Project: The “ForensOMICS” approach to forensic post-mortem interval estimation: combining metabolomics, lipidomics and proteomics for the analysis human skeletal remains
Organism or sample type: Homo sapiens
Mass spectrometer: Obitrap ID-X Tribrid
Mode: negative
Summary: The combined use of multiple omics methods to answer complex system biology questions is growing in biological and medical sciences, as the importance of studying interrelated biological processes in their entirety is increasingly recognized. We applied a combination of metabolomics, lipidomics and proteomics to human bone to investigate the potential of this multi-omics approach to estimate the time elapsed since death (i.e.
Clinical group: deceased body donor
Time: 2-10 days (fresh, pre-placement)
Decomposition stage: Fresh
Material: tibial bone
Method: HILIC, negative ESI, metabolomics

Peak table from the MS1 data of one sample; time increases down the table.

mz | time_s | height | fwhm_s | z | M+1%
628.337 | 110 | 6.5e4 | 6 | - | -
595.256 | 110 | 6.4e4 | 8 | - | -
417.217 | 110 | 5.3e4 | 6 | - | -
690.446 | 110 | 5.2e4 | 7 | - | -
361.198 | 110 | 5.2e4 | 8 | - | -
443.247 | 110 | 5.0e4 | 10 | - | -
609.457 | 110 | 4.7e4 | 8 | - | -
595.329 | 110 | 4.7e4 | 4 | - | -
557.161 | 110 | 4.6e4 | 4 | - | -
363.214 | 111 | 2.6e5 | 9 | - | -
605.355 | 111 | 2.1e5 | 12 | - | -
373.044 | 111 | 1.8e5 | 9 | 1 | 30
431.263 | 111 | 1.7e5 | 15 | 1 | 29
391.176 | 111 | 1.7e5 | 8 | 1 | 21
440.996 | 111 | 1.5e5 | 6 | - | -
637.358 | 111 | 1.4e5 | 9 | 1 | 47
536.882 | 111 | 1.3e5 | 7 | - | -
400.907 | 111 | 1.1e5 | 6 | - | -
413.157 | 111 | 1.1e5 | 5 | - | -
705.409 | 111 | 1.1e5 | 9 | - | -
645.324 | 111 | 1.1e5 | 4 | - | -
383.240 | 111 | 1.1e5 | 8 | - | -
592.341 | 111 | 1.0e5 | 11 | - | -
659.340 | 111 | 9.8e4 | 6 | - | -
381.150 | 111 | 9.7e4 | 6 | - | -
627.336 | 111 | 9.7e4 | 8 | - | -
381.225 | 111 | 9.6e4 | 6 | - | -
665.428 | 111 | 9.5e4 | 6 | - | -
530.148 | 111 | 8.8e4 | 8 | - | -
427.173 | 111 | 8.7e4 | 9 | - | -
363.232 | 111 | 8.4e4 | 7 | - | -
619.408 | 111 | 8.4e4 | 5 | - | -
639.376 | 111 | 7.9e4 | 5 | - | -
750.436 | 111 | 7.4e4 | 7 | - | -
463.116 | 111 | 7.4e4 | 5 | - | -
553.263 | 111 | 6.9e4 | 4 | - | -
597.289 | 111 | 6.6e4 | 6 | - | -
387.260 | 111 | 6.5e4 | 5 | - | -
489.173 | 111 | 6.1e4 | 4 | - | -
369.249 | 111 | 6.1e4 | 7 | - | -
672.856 | 111 | 5.9e4 | 6 | - | -
395.228 | 111 | 5.9e4 | 11 | - | -
610.352 | 111 | 5.8e4 | 5 | - | -
559.000 | 111 | 5.5e4 | 8 | - | -
543.338 | 111 | 5.2e4 | 2 | - | -
540.360 | 111 | 5.1e4 | 14 | - | -
706.477 | 111 | 5.1e4 | 5 | - | -
533.199 | 111 | 5.0e4 | 4 | - | -
427.254 | 111 | 4.9e4 | 7 | - | -
423.007 | 111 | 4.8e4 | 6 | - | -
594.361 | 111 | 4.7e4 | 8 | - | -
409.119 | 111 | 4.4e4 | 4 | - | -
450.197 | 111 | 4.3e4 | 5 | - | -
520.908 | 112 | 2.5e5 | 8 | - | -
588.895 | 112 | 1.8e5 | 8 | - | -
431.201 | 112 | 1.4e5 | 5 | - | -
468.895 | 112 | 1.3e5 | 7 | - | -
446.904 | 112 | 7.7e4 | 9 | - | -
599.090 | 112 | 7.7e4 | 6 | - | -
525.341 | 112 | 5.4e4 | 17 | - | -
403.208 | 112 | 5.4e4 | 5 | - | -
724.870 | 112 | 5.3e4 | 7 | - | -
549.132 | 112 | 5.2e4 | 6 | - | -
377.139 | 112 | 4.8e4 | 6 | - | -
793.460 | 112 | 4.6e4 | 6 | - | -
666.123 | 112 | 4.6e4 | 6 | - | -
551.197 | 112 | 1.1e5 | 8 | - | -
604.869 | 112 | 9.0e4 | 8 | - | -
549.199 | 113 | 1.5e5 | 9 | - | -
523.128 | 113 | 4.5e4 | 9 | - | -
429.152 | 113 | 1.8e5 | 8 | - | -
733.107 | 113 | 7.9e4 | 9 | - | -
363.252 | 113 | 7.3e4 | 15 | - | -
665.119 | 114 | 1.3e5 | 8 | - | -
497.140 | 114 | 1.1e5 | 8 | - | -
633.114 | 114 | 5.1e4 | 5 | - | -
801.094 | 114 | 5.0e4 | 5 | - | -
597.132 | 115 | 2.0e5 | 8 | 1 | 33
545.119 | 115 | 8.4e4 | 6 | - | -
565.127 | 115 | 7.6e4 | 8 | - | -
477.131 | 115 | 7.6e4 | 8 | - | -
624.319 | 115 | 6.2e4 | 5 | 1 | 53
592.314 | 115 | 5.3e4 | 5 | - | -
613.106 | 115 | 5.1e4 | 8 | - | -
445.130 | 115 | 4.9e4 | 9 | - | -
809.330 | 115 | 4.7e4 | 3 | - | -
657.457 | 115 | 2.5e5 | 6 | 1 | 40
619.368 | 115 | 2.4e5 | 4 | 1 | 27
395.242 | 115 | 2.2e5 | 5 | 1 | 27
359.186 | 115 | 1.9e5 | 12 | 1 | 33
661.382 | 115 | 1.6e5 | 9 | - | -
673.355 | 115 | 1.5e5 | 4 | 1 | 53
435.201 | 115 | 1.5e5 | 6 | 1 | 21
409.144 | 115 | 1.2e5 | 8 | - | -
623.472 | 115 | 1.2e5 | 7 | - | -
641.350 | 115 | 1.1e5 | 4 | 1 | 42
771.543 | 115 | 8.8e4 | 5 | 1 | 66
741.343 | 115 | 7.1e4 | 3 | 1 | 45
729.496 | 115 | 6.5e4 | 6 | 1 | 53
737.559 | 115 | 6.4e4 | 6 | 1 | 61
